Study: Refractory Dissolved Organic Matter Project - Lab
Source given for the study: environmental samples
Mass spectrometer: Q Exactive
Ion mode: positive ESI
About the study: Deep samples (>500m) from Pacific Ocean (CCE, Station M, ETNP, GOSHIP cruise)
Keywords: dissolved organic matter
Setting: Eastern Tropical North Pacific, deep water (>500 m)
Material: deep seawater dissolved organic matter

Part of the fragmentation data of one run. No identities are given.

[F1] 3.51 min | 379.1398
VS above 50% of base peak | 361.1778 / 361.1404 / 347.1620 / 347.1242

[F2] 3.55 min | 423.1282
VS above 50% of base peak | 423.1292
S 20-50% | 405.1640
M 5-20% | 405.1247 / 391.1906 / 391.1511 / 377.1755 / 363.1564 / 359.1609 / 349.1406 / 345.1463 / 194.8334 / 128.9938
W below 5% | 140.8928 / 70.0685

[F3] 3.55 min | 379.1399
VS above 50% of base peak | 361.1803 / 361.1418 / 347.1635 / 347.1299
S 20-50% | 360.1857 / 360.1492 / 351.1584 / 346.1685 / 346.1348 / 333.1480 / 319.1313 / 318.1737 / 318.1446
M 5-20% | 332.1532 / 305.1144 / 163.0099 / 82.8764 / 62.0760

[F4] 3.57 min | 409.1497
VS above 50% of base peak | 409.1519
M 5-20% | 391.1903 / 391.1526 / 377.1745 / 377.1371 / 363.1563 / 359.1287 / 349.1405

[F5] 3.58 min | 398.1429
VS above 50% of base peak | 380.1744 / 380.1298 / 366.1144 / 362.1264 / 348.1103 / 338.1256 / 320.1155
S 20-50% | 398.1432 / 380.2131 / 366.1552 / 362.1623 / 352.1349 / 348.1471 / 334.1317 / 324.1101 / 306.1315 / 306.1006 / 292.1169

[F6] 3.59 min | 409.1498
VS above 50% of base peak | 409.1558
M 5-20% | 391.1937 / 391.1480 / 377.1674 / 377.1340 / 349.1403

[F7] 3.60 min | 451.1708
VS above 50% of base peak | 433.2011 / 433.1545 / 419.1478 / 405.1678
S 20-50% | 373.1389

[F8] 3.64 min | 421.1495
VS above 50% of base peak | 421.1527
M 5-20% | 403.1898 / 403.1462 / 389.1360 / 375.1544
W below 5% | 417.9813 / 389.9091 / 389.1733 / 374.2631 / 361.1758 / 361.1403 / 233.1686 / 157.0589 / 80.9416

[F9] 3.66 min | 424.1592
VS above 50% of base peak | 407.1851 / 406.1526 / 393.1692 / 351.1579

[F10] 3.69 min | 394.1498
VS above 50% of base peak | 377.1714 / 363.1558 / 335.1611
S 20-50% | 376.2114 / 363.1180 / 335.1273

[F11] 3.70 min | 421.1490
VS above 50% of base peak | 403.1907 / 403.1469 / 389.1731 / 389.1305
S 20-50% | 375.1568 / 355.8989 / 344.2288 / 333.1426 / 295.8223 / 200.8530 / 149.9908 / 125.1668
M 5-20% | 145.8209 / 110.9590 / 69.0815

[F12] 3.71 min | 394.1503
VS above 50% of base peak | 377.1721 / 363.1569 / 363.1191 / 335.1612
S 20-50% | 394.1478 / 335.1245

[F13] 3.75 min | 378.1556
VS above 50% of base peak | 378.1546
M 5-20% | 361.1782 / 361.1379 / 360.1782 / 347.1589 / 347.1236 / 333.1429 / 319.1644 / 319.1284 / 305.1501 / 305.1160
W below 5% | 346.1664 / 333.1809 / 318.1323 / 296.7127 / 294.2819 / 287.1048 / 151.0396

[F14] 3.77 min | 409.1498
VS above 50% of base peak | 409.1523
M 5-20% | 391.1543 / 377.1725 / 377.1345 / 349.1360

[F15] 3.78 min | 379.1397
VS above 50% of base peak | 361.1792 / 361.1424 / 360.1804 / 347.1625 / 347.1238 / 319.1297
S 20-50% | 361.0996 / 351.1553 / 337.1461 / 333.1458 / 329.1149 / 319.1632 / 305.1130 / 282.1155 / 276.1237 / 233.1525 / 140.9811 / 98.8740

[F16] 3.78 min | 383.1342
VS above 50% of base peak | 383.1300
S 20-50% | 365.1775 / 365.1337 / 364.1374 / 351.1578 / 351.1223 / 322.1304
M 5-20% | 364.1767 / 350.1251 / 337.1413 / 336.1457 / 333.1459 / 332.1131 / 323.1303 / 309.1458 / 308.1487 / 304.1169 / 182.1164

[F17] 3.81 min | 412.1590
VS above 50% of base peak | 395.1943 / 395.1490 / 381.1304 / 363.1232 / 353.1389 / 335.1290
S 20-50% | 385.1753 / 385.1376 / 381.1710 / 367.1558 / 367.1218 / 349.1445 / 339.1604 / 339.1251 / 338.1597 / 321.1133 / 281.1198 / 247.0964

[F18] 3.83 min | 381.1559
VS above 50% of base peak | 363.1927 / 363.1548 / 349.1401 / 321.1455
S 20-50% | 362.1641 / 362.1220 / 348.1446

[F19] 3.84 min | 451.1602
VS above 50% of base peak | 451.1652
M 5-20% | 433.2000 / 433.1584 / 419.1869 / 419.1446 / 407.1261 / 391.1497
W below 5% | 396.0050 / 377.1371 / 368.9449 / 343.1698 / 343.1341 / 181.9509 / 178.0848 / 119.0179 / 100.1037 / 90.0945 / 69.9249

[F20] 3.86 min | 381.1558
VS above 50% of base peak | 363.1566 / 349.1398 / 348.1408
S 20-50% | 362.1624 / 349.1769 / 321.1465

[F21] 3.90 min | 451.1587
VS above 50% of base peak | 451.1609
M 5-20% | 433.1972 / 391.1529
W below 5% | 433.1506 / 389.1170 / 242.0431 / 92.9518 / 83.9976 / 54.9062

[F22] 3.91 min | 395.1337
VS above 50% of base peak | 395.1282
M 5-20% | 377.1741 / 377.1342 / 363.1570 / 363.1198 / 335.1246

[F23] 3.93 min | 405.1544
VS above 50% of base peak | 388.2164
S 20-50% | 388.3520 / 388.1803 / 388.1423 / 378.1506 / 370.2038 / 360.2172 / 360.1460 / 347.8510 / 346.2059 / 346.1321 / 342.1744 / 342.1334 / 329.9879 / 192.9781 / 174.0898 / 146.1035 / 140.8826

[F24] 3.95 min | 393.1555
VS above 50% of base peak | 375.1954 / 375.1548 / 361.1785 / 361.1403 / 333.1437
S 20-50% | 347.1615

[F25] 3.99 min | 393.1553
VS above 50% of base peak | 375.1571 / 361.1415
S 20-50% | 375.1949 / 361.1776 / 347.1620 / 343.1313 / 333.1468 / 319.1338
M 5-20% | 365.1391 / 349.1782 / 348.1452 / 333.1839 / 333.1096 / 331.1685 / 329.1533 / 319.1670 / 287.1045 / 87.9916

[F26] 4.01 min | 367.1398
VS above 50% of base peak | 349.1792 / 349.1440 / 335.1627 / 335.1259 / 307.1307
S 20-50% | 334.1241 / 321.1459 / 317.1118 / 306.1338 / 303.1214 / 293.1521 / 293.1152
M 5-20% | 339.1241 / 307.1660 / 289.1131 / 279.1344 / 275.1013 / 243.1017

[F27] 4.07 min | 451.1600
VS above 50% of base peak | 451.1635
M 5-20% | 433.1573 / 419.1849
W below 5% | 407.4241 / 151.9009 / 149.1927 / 101.8518 / 79.1022 / 78.0099 / 69.1015 / 68.9271 / 51.0629

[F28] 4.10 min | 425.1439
VS above 50% of base peak | 393.1676 / 333.1519 / 333.1135
S 20-50% | 406.2253 / 378.1577 / 360.1464 / 354.0125 / 316.1628 / 284.0668 / 252.3085 / 246.1098 / 240.9193 / 128.0702 / 123.1454 / 106.9040 / 103.8524 / 58.9307 / 53.8960

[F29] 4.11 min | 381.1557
VS above 50% of base peak | 381.1592
M 5-20% | 363.1562 / 349.1410 / 321.1452

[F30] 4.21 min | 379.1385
VS above 50% of base peak | 379.1425
M 5-20% | 361.1786 / 361.1387 / 347.1573 / 347.1318 / 319.1277
W below 5% | 319.1658

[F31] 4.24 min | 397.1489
VS above 50% of base peak | 365.1368
S 20-50% | 379.1922 / 379.1533 / 365.1733 / 351.1587 / 347.1276 / 337.1431 / 323.1270
M 5-20% | 352.1427 / 348.1075 / 337.1832 / 333.1104 / 322.1270 / 319.1274 / 305.1115 / 304.1162 / 301.1092 / 291.1302

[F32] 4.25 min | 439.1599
VS above 50% of base peak | 439.1632
M 5-20% | 421.1513 / 407.1440
W below 5% | 421.2008 / 406.1567 / 379.1537 / 347.1263 / 248.0892 / 218.0314 / 197.7952 / 55.0526

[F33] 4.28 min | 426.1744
VS above 50% of base peak | 408.1668 / 395.1867 / 394.1905 / 394.1475 / 381.1389 / 367.1556 / 366.1895 / 353.1425 / 352.2126 / 352.1756 / 348.1429 / 292.0914 / 127.1260
S 20-50% | 339.1292 / 330.1333 / 320.1482 / 226.1221 / 128.0699

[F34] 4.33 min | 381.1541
VS above 50% of base peak | 363.1602 / 349.1772 / 349.1413 / 321.1459
S 20-50% | 363.1960 / 362.1615 / 349.0988 / 348.1450 / 345.1413 / 336.1454 / 335.1615 / 331.1280 / 321.1835 / 321.1110 / 320.1525 / 307.1309 / 304.1187 / 303.1326

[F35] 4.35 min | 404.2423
VS above 50% of base peak | 404.2445
W below 5% | 386.2321 / 386.1572 / 372.1474 / 358.1272 / 344.1134

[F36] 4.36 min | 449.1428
VS above 50% of base peak | 449.1374
W below 5% | 441.9271 / 433.8326 / 431.1805 / 353.8911 / 345.1412 / 280.1693 / 277.7798 / 236.2313 / 137.0254 / 127.1232 / 117.8885 / 99.0325 / 90.9356 / 75.9857 / 68.0857 / 58.8998 / 53.9554

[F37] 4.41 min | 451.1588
VS above 50% of base peak | 451.1635
W below 5% | 395.7089 / 384.1670 / 299.3457 / 292.8573 / 247.1909 / 214.8266 / 210.1755 / 192.0839 / 115.8838 / 78.0348 / 72.0217 / 67.9408 / 63.0478

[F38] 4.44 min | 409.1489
VS above 50% of base peak | 409.1467
W below 5% | 377.1308

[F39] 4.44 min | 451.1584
VS above 50% of base peak | 451.1609
M 5-20% | 433.1552
W below 5% | 419.1463 / 415.1873 / 407.1250 / 389.1576 / 341.6701 / 228.2585 / 195.2192 / 152.8446 / 144.8618 / 143.1646 / 133.0877 / 89.0985 / 82.0808 / 68.9426 / 68.0760 / 53.9252

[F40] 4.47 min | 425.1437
VS above 50% of base peak | 393.1219 / 353.1815 / 261.1263 / 258.9753 / 196.0133 / 192.8785 / 162.0211 / 114.8577 / 110.0726 / 102.1212 / 93.1114

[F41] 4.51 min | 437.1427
VS above 50% of base peak | 437.1367
M 5-20% | 405.1622
W below 5% | 419.1797 / 419.1362 / 405.1208 / 377.1684 / 377.1279 / 375.1438 / 359.1546 / 345.1474 / 317.1398 / 295.2625 / 267.1012 / 116.0693 / 94.9099 / 92.8696 / 83.9403 / 68.9944

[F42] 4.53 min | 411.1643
VS above 50% of base peak | 379.1529 / 198.1120
S 20-50% | 393.1677 / 383.1570 / 365.1713 / 351.1566 / 349.1261 / 337.1430 / 333.1430 / 315.1250 / 277.1207
M 5-20% | 379.1930 / 361.1419 / 297.1515 / 245.1174 / 211.9269 / 185.0938 / 163.0744

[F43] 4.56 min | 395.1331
VS above 50% of base peak | 377.1732 / 363.1552 / 335.1587
S 20-50% | 378.1536 / 377.1196 / 363.1155 / 350.1591 / 349.1732 / 349.1335 / 345.1438 / 335.1211 / 331.1245 / 321.1427 / 317.0976 / 289.1031 / 257.1142
M 5-20% | 351.1422 / 303.1290

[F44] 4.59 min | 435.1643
VS above 50% of base peak | 417.1599 / 403.1865 / 389.1710 / 375.1505 / 283.0572
S 20-50% | 429.4360 / 382.0242 / 321.8711 / 311.1248 / 228.9946 / 207.1018 / 196.9487 / 196.0228 / 145.9353 / 136.9733 / 115.0653 / 110.1262 / 53.9993

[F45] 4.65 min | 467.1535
VS above 50% of base peak | 435.1837 / 338.3121 / 330.7120 / 230.2236 / 215.0910 / 189.8115 / 187.9726 / 166.0953 / 96.9699 / 54.9634

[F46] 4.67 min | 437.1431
VS above 50% of base peak | 419.1832 / 419.1299 / 405.1679 / 405.1222 / 393.1546 / 377.1249 / 375.1420
S 20-50% | 391.1895 / 391.1473 / 387.1566 / 377.1728 / 373.1411 / 363.1566 / 363.1206 / 360.1447 / 359.1583 / 260.1315
M 5-20% | 349.1362

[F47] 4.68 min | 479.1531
VS above 50% of base peak | 461.1919 / 461.1474 / 447.1785 / 435.1682 / 419.1461 / 417.1540
S 20-50% | 447.1320 / 433.1573 / 417.1973 / 415.1510 / 405.1659 / 403.1427 / 401.1727 / 391.1485 / 387.1529 / 341.1422 / 312.1240 / 255.1011

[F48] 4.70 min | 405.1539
VS above 50% of base peak | 405.1565
M 5-20% | 387.1467 / 373.1798 / 373.1395 / 359.1542 / 345.1415
W below 5% | 387.1953 / 377.1717 / 355.1206 / 341.1402 / 331.1622 / 331.1244 / 327.1224 / 313.1443 / 313.1113 / 303.1255 / 299.1288 / 285.1140

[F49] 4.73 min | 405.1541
VS above 50% of base peak | 405.1559
M 5-20% | 387.1473 / 373.1775 / 373.1368 / 359.1521 / 345.1386
W below 5% | 369.1353 / 355.1231 / 341.1418 / 331.1227 / 327.1237 / 313.1105 / 299.1277 / 295.1325 / 285.1108 / 281.1172 / 257.1149 / 227.1054

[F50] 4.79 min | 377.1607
VS above 50% of base peak | 377.1643
M 5-20% | 359.1543 / 345.1441 / 331.1571 / 317.1445 / 317.1066 / 299.1266 / 271.1317
W below 5% | 359.1157 / 345.1055 / 341.1369 / 333.1289 / 331.1205 / 313.1446 / 303.1303 / 299.0909 / 257.1160 / 253.1230

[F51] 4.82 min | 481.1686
VS above 50% of base peak | 481.1688
M 5-20% | 463.1549
W below 5% | 449.1898 / 449.1451 / 437.1424 / 421.1578 / 419.1681 / 390.9470 / 371.1259 / 369.0156 / 236.1271 / 185.8505 / 149.9657 / 149.0598 / 101.0639 / 69.9467 / 68.0247 / 57.0406

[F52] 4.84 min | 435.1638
VS above 50% of base peak | 435.1685
M 5-20% | 417.1596 / 403.1501 / 375.1534
W below 5% | 403.1908 / 391.1761 / 391.1377 / 389.1639 / 361.1412 / 357.1406

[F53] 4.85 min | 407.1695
VS above 50% of base peak | 407.1742
M 5-20% | 389.1714 / 375.1563 / 347.1596
W below 5% | 389.2106 / 389.1254 / 379.1559 / 375.1943 / 375.1150 / 363.1425 / 362.1616 / 361.1729 / 347.1977 / 347.1188 / 345.1306 / 333.1428 / 329.1438 / 283.1327

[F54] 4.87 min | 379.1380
VS above 50% of base peak | 379.1347
M 5-20% | 361.1755 / 361.1247 / 347.1627 / 347.1245 / 333.1386 / 319.1240
W below 5% | 319.1573 / 315.1572 / 305.1488 / 301.1452 / 301.1056 / 283.1334 / 283.0981 / 273.1094 / 259.0940 / 255.1004 / 231.1006

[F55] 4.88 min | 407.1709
VS above 50% of base peak | 407.1755
M 5-20% | 389.1671 / 375.1579 / 375.1122 / 347.1625
W below 5% | 389.2117 / 389.1222 / 375.1932 / 371.1511 / 363.1429 / 362.1635 / 361.1701 / 357.1432 / 347.1211 / 345.1346 / 333.1462 / 329.1532 / 315.1302

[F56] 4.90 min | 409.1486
VS above 50% of base peak | 409.1451
M 5-20% | 391.1414 / 377.1746 / 377.1312 / 349.1413
W below 5% | 391.1888 / 363.1554 / 335.1590 / 331.1194 / 303.1258 / 285.1122

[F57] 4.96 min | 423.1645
VS above 50% of base peak | 423.1690
W below 5% | 391.1520 / 379.1368 / 363.1559

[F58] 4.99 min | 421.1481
VS above 50% of base peak | 421.1444
W below 5% | 389.1722

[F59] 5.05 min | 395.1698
VS above 50% of base peak | 377.1636 / 363.1555 / 345.1362 / 335.1620 / 335.1108 / 331.1542 / 317.1389 / 317.1019 / 303.1238 / 299.1272 / 289.1405 / 289.1069 / 257.1160
S 20-50% | 377.1165 / 363.1110 / 275.1256 / 271.1325 / 243.1015

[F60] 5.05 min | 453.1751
VS above 50% of base peak | 435.1279 / 421.1552 / 409.1504 / 391.1758 / 389.8140 / 333.2706 / 114.0913
S 20-50% | 450.8504 / 421.1115 / 393.1699 / 361.1404 / 324.7575 / 251.0894 / 244.8787 / 227.1752 / 110.0036 / 97.9963 / 64.9158

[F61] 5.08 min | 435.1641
VS above 50% of base peak | 435.1664
W below 5% | 417.1603 / 403.1500 / 391.1753 / 391.1370 / 375.1531 / 373.1255 / 371.1519 / 357.1024 / 347.1556 / 343.1334 / 329.1412 / 311.1296 / 291.8141 / 272.1638 / 269.1177 / 137.0587 / 135.0125

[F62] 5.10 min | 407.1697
VS above 50% of base peak | 407.1736
M 5-20% | 389.1611 / 375.1548 / 375.1113 / 363.1435 / 347.1547 / 343.1553 / 333.1425 / 329.1438 / 301.1443
W below 5% | 389.1139 / 361.1713 / 357.1383 / 347.1142 / 315.1275 / 287.1254 / 283.1326 / 269.1162

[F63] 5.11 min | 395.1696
VS above 50% of base peak | 395.1742
S 20-50% | 377.1655 / 363.1562 / 317.1406 / 299.1290
M 5-20% | 345.1391 / 335.1568 / 335.1167 / 331.1563 / 321.1423 / 317.1039 / 303.1254 / 289.1054 / 285.1110 / 271.1326 / 261.1090 / 257.1168 / 243.1013

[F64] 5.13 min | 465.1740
VS above 50% of base peak | 447.1680 / 433.1517 / 421.1857 / 405.1631 / 202.8559
S 20-50% | 403.1355 / 391.1940 / 387.1614 / 311.3459 / 307.8850 / 273.1920 / 231.7682 / 142.9691 / 71.9685 / 60.9128 / 56.9049

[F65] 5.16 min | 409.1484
VS above 50% of base peak | 409.1442
M 5-20% | 391.1896 / 391.1359 / 377.1778 / 377.1288 / 349.1344 / 331.1177 / 303.1207
W below 5% | 365.1577 / 363.1463 / 359.1512 / 359.1161 / 349.1735 / 317.1408 / 317.1025 / 313.1060 / 285.1095 / 257.1163

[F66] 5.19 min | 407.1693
VS above 50% of base peak | 407.1722
M 5-20% | 389.1600 / 389.1149 / 375.1529 / 375.1087 / 363.1407 / 361.1680 / 347.1529 / 347.1133 / 333.1413 / 329.1393 / 315.1255 / 301.1419 / 287.1259
W below 5% | 343.1547 / 301.1057 / 283.1323 / 269.1160

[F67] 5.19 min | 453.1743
VS above 50% of base peak | 453.1801
W below 5% | 435.1644 / 421.1577 / 421.1094 / 409.1471 / 393.1698 / 393.1192 / 391.1711 / 379.1912 / 361.1359 / 355.8412 / 317.7921 / 243.0315 / 231.1380 / 177.0904 / 142.0847 / 104.8834 / 69.8971

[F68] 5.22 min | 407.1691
VS above 50% of base peak | 407.1721
M 5-20% | 389.1603 / 375.1523 / 361.1731 / 347.1548 / 329.1400
W below 5% | 389.1131 / 363.1403 / 357.1360 / 347.1132 / 343.1547 / 333.1412 / 315.1243 / 311.1230 / 301.1400 / 287.1280 / 283.1331 / 241.1216

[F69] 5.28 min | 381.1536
VS above 50% of base peak | 381.1503
M 5-20% | 363.1471 / 349.1315 / 345.1316 / 335.1532 / 331.1171 / 321.1393 / 317.1400 / 303.1247 / 289.1031 / 285.1107 / 275.1262 / 271.0967 / 261.1092 / 257.1165 / 243.1016 / 229.1213 / 215.1058

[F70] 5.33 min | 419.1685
VS above 50% of base peak | 419.1728
M 5-20% | 401.1586 / 387.1489 / 373.1658 / 359.1525 / 341.1389 / 327.1237 / 313.1428 / 299.1271
W below 5% | 401.2090 / 375.1392 / 359.1133 / 355.1534 / 345.1374 / 313.1082 / 299.0922 / 295.1327 / 281.1166

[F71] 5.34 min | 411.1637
VS above 50% of base peak | 411.1678
S 20-50% | 351.1620 / 333.1328
M 5-20% | 393.1624 / 379.1550 / 365.1775 / 361.1269 / 337.1460 / 323.1267 / 319.1156 / 315.1237 / 305.1402 / 301.1070 / 287.1273 / 273.1117 / 259.0946 / 245.1161 / 231.1015

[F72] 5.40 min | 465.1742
VS above 50% of base peak | 465.1773
W below 5% | 447.1652 / 439.1640 / 433.1544 / 421.1490 / 405.1629 / 403.1721 / 383.9805 / 202.1285 / 181.9129 / 116.1212 / 109.0449 / 103.9847 / 53.0678

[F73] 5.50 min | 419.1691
VS above 50% of base peak | 419.1719
M 5-20% | 401.1582 / 387.1490 / 373.1670 / 359.1534 / 341.1406 / 313.1448 / 299.1286
W below 5% | 375.1754 / 375.1401 / 355.1552 / 341.1752 / 327.1201 / 323.1284 / 313.1074 / 295.1331 / 285.1095 / 281.1152

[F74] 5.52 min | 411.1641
VS above 50% of base peak | 379.1497 / 351.1592 / 333.1318 / 315.1235 / 305.1365 / 301.1073 / 291.1187 / 287.1284 / 273.1103 / 245.1157 / 231.1001
S 20-50% | 393.1633 / 365.1779 / 361.1247 / 279.1351 / 259.0956 / 255.1025 / 219.1004
